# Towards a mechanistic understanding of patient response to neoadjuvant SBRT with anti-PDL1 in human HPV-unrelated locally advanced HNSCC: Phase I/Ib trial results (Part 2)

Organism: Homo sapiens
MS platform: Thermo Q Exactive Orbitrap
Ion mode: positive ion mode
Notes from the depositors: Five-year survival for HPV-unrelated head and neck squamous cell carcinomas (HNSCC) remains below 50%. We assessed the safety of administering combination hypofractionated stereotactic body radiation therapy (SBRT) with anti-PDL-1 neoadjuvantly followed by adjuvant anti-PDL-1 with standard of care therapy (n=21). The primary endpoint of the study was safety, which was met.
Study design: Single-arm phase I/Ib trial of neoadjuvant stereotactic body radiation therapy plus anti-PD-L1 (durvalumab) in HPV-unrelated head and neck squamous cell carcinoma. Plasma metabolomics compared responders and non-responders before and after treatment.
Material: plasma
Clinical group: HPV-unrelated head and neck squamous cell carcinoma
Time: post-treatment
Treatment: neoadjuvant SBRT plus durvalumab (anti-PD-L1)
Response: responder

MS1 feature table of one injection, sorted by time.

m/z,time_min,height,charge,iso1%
104.952,2.39,1.8e4,-,-
144.941,2.39,1.8e4,-,-
106.951,2.39,8.0e3,-,-
81.045,2.40,2.2e5,-,-
113.071,2.40,2.1e5,-,-
97.076,2.40,3.0e4,-,-
188.007,2.40,1.9e4,-,-
80.049,2.40,1.6e4,-,-
332.330,2.40,1.3e4,-,-
280.263,2.40,1.1e5,-,-
320.255,2.40,1.1e5,-,-
298.274,2.40,9.5e4,-,-
343.331,2.40,2.7e4,-,-
804.550,2.40,1.9e4,-,-
107.967,2.40,1.1e4,-,-
496.339,2.41,4.1e4,-,-
502.292,2.41,2.4e4,-,-
822.492,2.41,2.0e4,-,-
732.553,2.41,1.6e4,-,-
510.354,2.41,1.5e4,-,-
524.274,2.41,7.9e3,-,-
375.321,2.42,5.6e4,-,-
352.245,2.42,1.6e5,-,-
170.117,2.42,1.1e5,-,-
153.091,2.42,1.1e5,-,-
135.080,2.42,6.4e4,-,-
107.085,2.42,2.5e4,-,-
152.106,2.42,2.1e4,-,-
233.915,2.43,6.4e3,-,-
81.045,2.44,9.8e4,-,-
95.060,2.44,2.5e4,-,-
327.250,2.44,1.8e4,-,-
158.964,2.45,1.4e4,-,-
742.572,2.45,1.0e4,-,-
846.504,2.45,9.5e3,-,-
93.070,2.45,8.7e3,-,-
352.245,2.45,2.0e5,1,23
188.128,2.45,1.5e5,-,-
375.321,2.45,7.7e4,1,22
368.219,2.45,7.1e4,-,-
142.123,2.45,7.0e4,-,-
194.115,2.45,5.5e4,-,-
155.107,2.45,5.1e4,-,-
125.096,2.45,4.6e4,-,-
109.101,2.45,3.3e4,-,-
410.203,2.45,2.5e4,-,-
106.951,2.45,6.6e3,-,-
132.003,2.46,1.6e4,-,-
730.592,2.46,7.9e3,-,-
111.522,2.47,1.0e4,-,-
81.045,2.47,1.5e5,-,-
113.071,2.47,1.4e5,-,-
80.948,2.47,1.1e5,-,-
89.068,2.47,6.8e4,-,-
69.045,2.47,3.6e4,-,-
95.060,2.47,2.4e4,-,-
104.107,2.47,1.9e4,-,-
139.915,2.47,1.4e4,-,-
85.084,2.47,1.2e4,-,-
74.060,2.47,1.2e4,-,-
221.870,2.47,1.1e4,-,-
769.592,2.47,9.3e3,-,-
65.019,2.47,9.0e3,-,-
131.956,2.47,8.0e3,-,-
781.554,2.49,7.9e4,-,-
478.292,2.49,4.2e4,1,31
807.569,2.49,2.4e4,-,-
500.273,2.49,2.2e4,-,-
304.299,2.49,2.2e4,-,-
729.590,2.49,1.8e4,-,-
522.355,2.49,1.7e4,-,-
733.557,2.49,1.3e4,-,-
145.040,2.49,1.2e4,-,-
144.923,2.49,1.0e4,-,-
878.448,2.49,6.0e3,-,-
81.045,2.50,1.0e5,-,-
113.071,2.50,7.5e4,-,-
145.024,2.50,6.9e3,-,-
228.232,2.51,4.1e4,-,-
767.576,2.51,4.7e3,-,-
770.565,2.52,6.9e3,-,-
162.907,2.52,6.3e3,-,-
497.342,2.53,1.1e4,-,-
542.323,2.53,9.9e3,-,-
782.060,2.53,7.6e3,-,-
792.589,2.53,7.2e3,-,-
840.511,2.53,6.9e3,-,-
110.020,2.53,6.7e3,-,-
744.553,2.53,5.1e3,-,-
790.572,2.53,4.9e3,-,-
725.556,2.53,3.9e4,-,-
145.033,2.53,7.8e3,-,-
769.559,2.53,5.9e3,2,98
532.337,2.53,5.3e3,-,-
706.537,2.53,3.2e3,-,-
773.587,2.54,4.0e3,-,-
112.020,2.54,3.6e3,-,-
227.010,2.55,7.2e3,-,-
79.990,2.55,6.5e3,-,-
796.077,2.55,5.4e3,-,-
144.941,2.55,5.6e3,-,-
523.358,2.55,5.1e3,-,-
75.100,2.56,3.3e3,-,-
280.263,2.60,1.3e4,-,-
773.588,2.61,7.9e3,-,-
186.008,2.61,3.3e3,-,-
838.509,2.62,1.2e4,-,-
424.362,2.62,8.9e3,-,-
468.308,2.62,8.9e3,-,-
380.337,2.62,7.8e3,-,-
783.068,2.62,5.0e3,-,-
848.541,2.62,4.8e3,-,-
807.634,2.62,4.1e3,-,-
140.011,2.62,3.9e3,-,-
754.535,2.62,3.2e3,-,-
148.935,2.62,3.1e3,-,-
135.003,2.62,2.8e3,-,-
703.574,2.63,1.4e5,1,43
780.551,2.63,1.3e5,-,-
80.948,2.63,1.0e5,-,-
81.045,2.63,8.8e4,-,-
111.020,2.63,8.0e4,-,-
113.071,2.63,7.4e4,-,-
524.370,2.63,5.6e4,-,-
184.985,2.63,3.3e4,-,-
86.096,2.63,1.5e4,-,-
174.957,2.63,1.3e4,-,-
139.915,2.63,1.1e4,-,-
79.990,2.63,1.0e4,-,-
766.573,2.63,9.8e3,-,-
132.035,2.63,8.8e3,-,-
812.670,2.63,7.7e3,-,-
106.950,2.63,7.3e3,-,-
733.556,2.63,7.2e3,-,-
822.493,2.63,7.1e3,-,-
123.941,2.63,6.1e3,-,-
148.993,2.63,6.1e3,-,-
794.060,2.63,5.0e3,-,-
144.930,2.63,4.9e3,-,-
131.956,2.63,4.7e3,-,-
770.599,2.63,3.8e3,-,-
793.593,2.63,3.8e3,-,-
751.571,2.63,3.6e3,-,-
523.358,2.63,3.2e3,-,-
136.062,2.63,2.9e3,-,-
368.425,2.63,2.5e3,-,-
104.107,2.64,1.9e4,-,-
518.322,2.64,1.4e4,-,-
768.588,2.64,1.3e4,-,-
814.687,2.64,1.1e4,-,-
184.073,2.64,9.0e3,-,-
556.441,2.64,8.2e3,-,-
796.581,2.64,7.9e3,-,-
178.990,2.64,6.2e3,-,-
130.159,2.64,6.0e3,-,-
176.952,2.64,5.7e3,-,-
341.266,2.64,5.4e3,-,-
144.943,2.64,5.4e3,-,-
76.039,2.64,5.3e3,-,-
808.074,2.64,4.8e3,-,-
256.299,2.64,4.6e3,-,-
822.539,2.64,4.5e3,-,-
797.527,2.64,4.5e3,-,-
367.990,2.64,4.0e3,-,-
224.988,2.64,3.9e3,-,-
526.377,2.64,3.7e3,-,-
106.001,2.64,3.7e3,-,-
65.019,2.64,3.6e3,-,-
175.954,2.64,3.4e3,-,-
790.572,2.64,3.4e3,-,-
814.629,2.64,3.3e3,-,-
144.925,2.64,2.9e3,-,-
846.506,2.64,2.9e3,-,-
663.452,2.64,2.3e3,-,-
878.448,2.64,2.2e3,-,-
305.303,2.64,2.2e3,-,-
290.074,2.64,2.0e3,-,-
512.415,2.64,6.4e3,-,-
717.590,2.64,5.4e3,-,-
148.987,2.64,5.1e3,-,-
293.097,2.64,3.6e3,-,-
468.389,2.65,5.5e3,-,-
352.320,2.65,4.6e3,-,-
793.557,2.65,3.7e3,-,-
324.325,2.66,6.8e3,-,-
429.318,2.66,4.2e3,-,-
145.030,2.66,4.1e3,-,-
198.017,2.66,3.2e3,-,-
728.558,2.66,2.5e3,-,-
336.310,2.67,5.3e3,-,-
540.305,2.67,3.3e3,-,-
228.232,2.67,3.1e3,-,-
98.984,2.67,2.7e3,-,-
199.180,2.67,2.3e3,-,-
185.988,2.67,1.9e3,-,-
133.033,2.68,3.4e3,-,-
154.990,2.68,1.9e3,-,-
152.047,2.69,4.8e3,-,-
140.991,2.69,3.4e3,-,-
248.056,2.69,2.7e3,-,-
833.649,2.70,3.2e3,-,-
731.600,2.70,2.1e3,-,-
125.000,2.70,1.3e3,-,-
782.567,2.70,9.7e4,1,48
832.582,2.70,3.2e4,1,54
788.615,2.70,2.9e4,1,43
546.352,2.70,1.9e4,1,27
525.374,2.70,1.8e4,-,-
769.593,2.70,7.1e3,-,-
813.612,2.70,6.0e3,-,-
805.555,2.70,5.8e3,-,-
743.575,2.70,4.9e3,-,-
182.022,2.70,4.7e3,-,-
519.326,2.70,4.2e3,-,-
864.523,2.70,4.1e3,-,-
865.527,2.70,4.1e3,-,-
467.372,2.70,3.9e3,-,-
112.519,2.70,3.6e3,-,-
742.062,2.70,3.3e3,-,-
163.001,2.70,2.8e3,-,-
138.102,2.70,2.3e3,-,-
816.586,2.70,2.3e3,-,-
718.594,2.70,2.1e3,-,-
130.086,2.70,1.8e3,-,-
784.584,2.71,1.6e5,1,49
806.566,2.71,4.5e4,1,63
544.339,2.71,2.8e4,1,28
141.983,2.71,2.3e4,-,-
811.664,2.71,1.7e4,-,-
785.648,2.71,1.3e4,-,-
772.584,2.71,1.2e4,-,-
381.986,2.71,3.9e3,-,-
753.053,2.71,3.5e3,-,-
745.557,2.71,3.5e3,-,-
882.489,2.71,3.3e3,-,-
754.059,2.71,3.0e3,-,-
408.248,2.71,2.8e3,-,-
227.015,2.71,2.7e3,-,-
797.622,2.71,2.6e3,-,-
326.378,2.71,2.2e3,-,-
248.169,2.71,1.8e3,-,-
70.048,2.71,1.7e3,-,-
566.320,2.72,6.5e3,-,-
178.949,2.72,2.2e3,-,-
185.989,2.72,2.0e3,-,-
836.668,2.73,2.7e3,-,-
198.862,2.73,2.4e3,-,-
184.069,2.73,2.1e3,-,-
254.248,2.73,2.0e3,-,-
550.627,2.73,1.7e3,-,-
282.279,2.74,2.8e3,-,-
84.081,2.75,2.0e5,-,-
81.045,2.75,1.4e5,-,-
113.071,2.75,1.2e5,-,-
84.064,2.75,1.1e5,-,-
131.533,2.75,6.8e4,-,-
111.519,2.75,4.5e4,1,7
95.060,2.75,2.9e4,-,-
132.531,2.75,2.7e4,-,-
97.076,2.75,2.7e4,-,-
104.107,2.75,1.4e4,-,-
110.071,2.75,8.2e3,-,-
82.065,2.75,6.9e3,-,-
123.941,2.75,6.8e3,-,-
172.975,2.75,4.4e3,-,-
106.950,2.75,3.6e3,-,-
103.050,2.75,2.9e3,-,-
115.087,2.75,2.9e3,-,-
129.066,2.75,2.7e3,-,-
185.988,2.75,2.6e3,-,-
118.086,2.76,3.9e4,-,-
568.339,2.76,1.8e4,1,32
217.979,2.76,1.4e4,-,-
346.009,2.76,9.8e3,-,-
228.007,2.76,8.9e3,-,-
494.323,2.76,8.1e3,-,-
746.568,2.76,6.0e3,-,-
590.321,2.76,5.7e3,-,-
570.457,2.76,4.9e3,-,-
111.092,2.76,3.8e3,-,-
238.003,2.76,3.6e3,-,-
179.933,2.76,2.9e3,-,-
866.528,2.76,2.9e3,-,-
310.310,2.76,2.7e3,-,-
130.095,2.76,2.2e3,-,-
808.075,2.76,2.0e3,-,-
809.650,2.76,1.9e3,-,-
186.981,2.76,1.3e4,-,-
795.573,2.76,7.4e3,-,-
210.127,2.76,4.7e3,-,-
231.251,2.76,2.5e3,-,-
755.067,2.76,2.5e3,-,-
483.409,2.76,2.1e3,-,-
132.055,2.76,2.0e3,-,-
746.603,2.77,3.9e3,-,-
838.625,2.77,2.9e3,-,-
781.617,2.77,2.6e3,-,-
408.746,2.77,2.1e3,-,-
268.263,2.77,1.7e3,-,-
394.352,2.78,9.8e3,-,-
438.378,2.78,9.7e3,-,-
132.035,2.78,8.2e3,-,-
526.431,2.78,8.2e3,1,43
102.067,2.78,6.9e3,-,-
443.334,2.78,5.3e3,-,-
399.308,2.78,3.5e3,-,-
495.326,2.78,2.3e3,-,-
796.525,2.79,1.2e4,-,-
482.404,2.79,9.3e3,-,-
355.281,2.79,5.0e3,-,-
195.993,2.79,3.8e3,-,-
94.065,2.79,3.7e3,-,-
744.587,2.79,3.0e3,-,-
188.978,2.79,2.9e3,-,-
407.748,2.79,2.8e3,-,-
107.070,2.79,2.4e3,-,-
790.570,2.79,2.4e3,-,-
145.032,2.79,1.9e3,-,-
195.123,2.80,2.7e3,-,-
454.292,2.81,1.1e4,1,36
795.067,2.81,4.6e3,-,-
395.355,2.81,3.9e3,-,-
439.382,2.81,3.9e3,-,-
816.586,2.81,3.8e3,-,-
343.286,2.81,2.3e3,-,-
183.020,2.81,2.0e3,-,-
103.095,2.81,1.8e3,-,-
215.125,2.81,1.8e3,-,-
112.018,2.82,3.4e4,-,-
183.010,2.82,1.3e4,-,-
700.571,2.82,8.9e3,1,50
787.665,2.82,4.6e3,-,-
350.326,2.82,4.5e3,-,-
476.274,2.82,3.9e3,-,-
754.565,2.82,2.1e3,-,-
834.599,2.82,2.8e4,-,-
215.983,2.82,2.2e4,-,-
480.308,2.82,2.1e4,1,21
734.568,2.82,1.2e4,-,-
759.636,2.82,1.1e4,-,-
771.068,2.82,7.3e3,-,-
531.407,2.82,4.4e3,-,-
130.522,2.82,2.5e3,-,-
214.180,2.82,2.4e3,-,-
891.543,2.82,2.0e3,-,-
85.067,2.82,1.7e3,-,-
269.226,2.83,7.7e4,1,21
468.308,2.83,5.7e4,1,24
223.988,2.83,4.1e4,-,-
786.597,2.83,3.8e4,1,45
140.996,2.83,4.3e3,-,-
810.600,2.84,1.6e5,1,51
139.988,2.84,6.7e4,-,-
181.014,2.84,3.4e4,-,-
762.591,2.84,3.1e4,1,18
813.683,2.84,2.6e4,-,-
490.289,2.84,1.5e4,1,22
140.986,2.84,1.1e4,-,-
156.991,2.84,9.0e3,-,-
502.290,2.84,5.8e3,1,25
219.976,2.84,5.4e3,-,-
209.013,2.84,5.4e3,-,-
706.587,2.84,4.9e3,-,-
815.692,2.84,4.8e3,-,-
158.986,2.84,4.2e3,-,-
112.021,2.84,4.0e3,-,-
858.595,2.84,4.0e3,-,-
689.558,2.84,3.9e3,-,-
143.981,2.84,3.8e3,-,-
742.062,2.84,3.5e3,-,-
774.595,2.84,3.3e3,-,-
784.075,2.84,2.9e3,-,-
798.597,2.84,2.7e3,-,-
142.967,2.84,2.5e3,-,-
706.537,2.84,2.4e3,-,-
354.932,2.84,2.0e3,-,-
757.555,2.84,2.0e3,-,-
821.493,2.84,1.6e3,-,-
81.045,2.85,1.2e5,-,-
113.071,2.85,8.3e4,1,6
836.614,2.85,1.5e4,1,49
207.017,2.85,1.3e4,-,-
102.066,2.85,1.2e4,-,-
770.566,2.85,8.4e3,1,50
786.654,2.85,6.8e3,-,-
208.015,2.85,6.5e3,-,-
769.558,2.85,5.9e3,-,-
76.039,2.85,5.4e3,-,-
727.565,2.85,4.2e3,-,-
575.466,2.85,3.2e3,-,-
230.005,2.85,1.7e3,-,-
850.554,2.85,1.6e3,-,-
86.060,2.85,1.2e3,-,-
297.290,2.86,5.9e4,1,21
226.012,2.86,2.3e4,-,-
856.581,2.86,6.2e3,-,-
835.664,2.86,4.8e3,-,-
91.504,2.86,4.7e3,-,-
890.539,2.86,3.6e3,-,-
130.086,2.86,2.7e3,-,-
